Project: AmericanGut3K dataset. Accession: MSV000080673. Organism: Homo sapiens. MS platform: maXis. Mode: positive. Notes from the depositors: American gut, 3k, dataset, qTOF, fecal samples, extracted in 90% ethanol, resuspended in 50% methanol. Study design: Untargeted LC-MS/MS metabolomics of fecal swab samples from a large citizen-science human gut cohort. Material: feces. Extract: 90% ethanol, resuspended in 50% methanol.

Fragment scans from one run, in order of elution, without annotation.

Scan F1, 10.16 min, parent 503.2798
115.9670	63
400.2457	68
411.2740	51
423.4577	39
428.0475	92
437.2413	46
457.2807	129
460.2864	53
500.2265	56
501.2783	51
501.3361	114
501.3841	61
503.2849	999

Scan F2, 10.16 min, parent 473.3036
98.9851	238
158.9626	84
165.0591	61
343.2189	70
403.8203	52
459.2661	73
470.3736	102
470.4456	105
471.3255	999
471.3707	145
471.4690	55
473.3019	749

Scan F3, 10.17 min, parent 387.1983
219.1212	44
252.9586	40
295.1944	53
323.9626	82
341.1964	95
344.2032	38
371.2272	66
384.4321	38
385.1261	49
385.2623	73
385.2896	58
387.2009	999

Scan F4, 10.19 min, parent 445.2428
177.1304	46
197.2300	46
208.9102	42
299.0220	36
341.0347	67
354.2324	57
370.9582	38
399.2341	113
400.2516	42
425.3145	50
443.2949	390
445.2467	999

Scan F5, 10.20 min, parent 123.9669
123.0950	135
123.9648	149
124.0874	999

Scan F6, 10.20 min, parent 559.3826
87.0432	65
95.0859	56
124.0948	118
125.1305	51
165.0910	56
203.1257	71
261.1756	58
279.1813	40
379.0372	36
440.1381	76
515.3194	74
528.9574	107
556.3683	49
557.3132	54
557.3650	51
557.4023	56
559.3842	999

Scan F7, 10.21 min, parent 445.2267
204.1852	221
293.1750	273
299.1440	252
329.2537	347
399.2357	726
400.1631	231
442.3189	210
442.4381	200
443.2495	620
443.3030	999
443.3392	788

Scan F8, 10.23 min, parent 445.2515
227.0675	221
353.2470	210
360.0309	232
399.2387	389
400.2454	284
401.2473	189
402.9815	210
404.9499	179
443.2974	999

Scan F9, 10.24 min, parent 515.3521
166.0895	95
200.1338	51
352.3882	51
411.2676	46
434.3151	76
447.0152	49
449.0079	81
467.2041	62
469.3092	221
512.5057	54
513.2634	51
513.3447	76
513.3875	100
515.3519	999

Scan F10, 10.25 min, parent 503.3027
162.9749	408
256.1902	514
325.2334	408
353.2292	242
414.9329	272
415.2160	257
436.9699	318
457.2752	923
457.9664	363
458.2455	651
475.2939	288
488.4155	272
501.3029	999

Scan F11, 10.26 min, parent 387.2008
219.0025	41
341.1764	42
342.1867	47
342.2087	38
371.2262	33
384.3627	36
385.1709	29
385.2527	116
385.2889	142
387.2005	999

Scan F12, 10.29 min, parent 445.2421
342.2000	75
343.1835	81
374.9994	138
391.3533	63
399.2381	63
400.2173	69
427.2518	96
440.1803	51
443.2528	87
443.3015	348
443.3291	324
445.2411	999

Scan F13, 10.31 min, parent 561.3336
87.0462	145
125.1343	66
152.1206	48
159.0762	70
165.0938	64
174.1557	89
183.9936	39
226.1260	50
285.8871	54
299.3095	54
309.3289	43
310.3105	52
332.0308	66
457.2668	64
458.2928	89
473.3161	93
488.2930	43
495.2797	41
503.2798	59
515.3234	107
516.3176	143
531.3465	52
557.9792	73
559.2977	48
559.3856	999
559.5215	84

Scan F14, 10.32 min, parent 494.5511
128.8659	575
187.0399	939
194.1499	545
242.2748	817
258.9589	787
311.3371	878
381.8055	636
417.0352	969
442.2961	999

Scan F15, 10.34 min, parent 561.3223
124.0923	36
127.1076	65
140.0431	26
162.1335	37
165.0889	45
178.1651	75
184.1666	34
225.1878	32
253.1411	28
279.2857	34
283.2936	42
284.2988	36
299.3074	49
304.1909	47
310.2963	29
370.2325	26
403.2886	49
408.2775	34
413.2394	34
430.0440	50
452.8397	71
457.2758	37
469.0302	28
485.2368	26
514.3286	32
514.3911	37
515.2722	29
515.3204	191
515.3630	41
516.3175	28
551.8596	49
558.9265	28
559.3806	999
559.5168	251
561.3243	861

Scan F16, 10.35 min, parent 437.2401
89.0581	67
98.9522	92
98.9847	999
99.0165	143
116.9762	65
116.9930	97
267.1798	162
421.3549	76
435.1875	122
435.2217	89
435.2699	67
437.2346	464

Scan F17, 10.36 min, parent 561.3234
177.1098	81
183.0479	90
281.2960	55
283.1086	81
333.2819	49
400.2440	55
450.1098	52
458.3036	145
515.3171	113
516.3298	119
558.3425	148
558.3870	46
559.3845	700
559.4581	96
559.5234	494
559.5924	78
561.3286	999

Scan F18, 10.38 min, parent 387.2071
80.9483	265
137.0628	377
303.1426	296
341.1875	275
383.9731	163
385.1850	336
385.2546	999

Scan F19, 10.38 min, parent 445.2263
208.9532	163
295.1909	129
341.1792	116
347.3092	156
352.6811	184
371.2336	197
374.9709	333
390.2183	252
399.2365	435
417.2075	204
421.9877	163
443.3046	999

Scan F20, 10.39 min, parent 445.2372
95.0865	55
188.1052	45
220.0322	29
254.1120	43
348.0993	38
353.6752	57
390.7040	100
399.2412	50
442.9430	34
443.1570	38
443.2675	90
443.3105	265
445.2420	999

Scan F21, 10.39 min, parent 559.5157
87.0462	81
103.0814	87
115.0732	61
133.0880	63
157.0213	52
171.1447	46
174.9691	39
205.0886	52
258.2538	41
282.2598	48
313.0306	74
449.0096	50
469.3131	35
489.7078	59
491.2193	44
503.2912	39
515.3023	65
516.3210	85
517.3280	87
546.7214	83
556.3734	39
557.3815	150
559.5228	999

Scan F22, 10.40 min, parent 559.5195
87.0439	64
163.1420	30
203.1332	62
235.1622	40
249.1363	48
267.2305	19
311.2855	23
359.2863	21
416.1863	32
447.1925	46
457.2860	21
469.6999	32
474.9954	24
500.9203	29
515.0656	46
515.2445	21
515.3073	31
516.3264	17
518.9893	18
525.4999	27
531.3377	21
538.5636	25
539.3766	17
540.3145	25
556.5563	22
556.6000	28
557.3884	47
557.4885	27
559.5211	999

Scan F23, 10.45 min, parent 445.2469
190.1359	234
313.1617	123
313.1863	140
354.6780	175
399.2455	205
400.2204	158
443.3308	999

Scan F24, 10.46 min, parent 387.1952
158.9683	105
219.1190	73
241.1123	62
283.1610	94
334.3597	70
341.1929	207
343.2009	73
384.9200	51
385.2559	272
385.3473	65
385.3883	43
387.2000	999

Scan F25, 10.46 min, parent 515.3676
87.0458	973
151.0367	691
226.9507	538
319.1844	666
347.3655	512
355.2108	615
396.9964	615
402.0843	999
469.3086	743
470.3112	410
512.4399	768
513.3134	461
513.3381	717
513.5073	589

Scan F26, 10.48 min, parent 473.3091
107.0853	47
120.0787	39
274.8024	53
445.3871	49
471.1975	32
471.2484	85
471.3289	999
473.3085	306

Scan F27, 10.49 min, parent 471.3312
87.0484	59
89.0630	48
131.0852	61
227.2009	37
250.1470	50
275.2323	63
333.1281	102
357.0767	81
390.9571	44
405.9759	41
423.3477	48
433.7467	44
438.2326	35
467.5319	37
468.3422	37
469.2619	46
469.3182	74
469.3658	63
471.3328	999
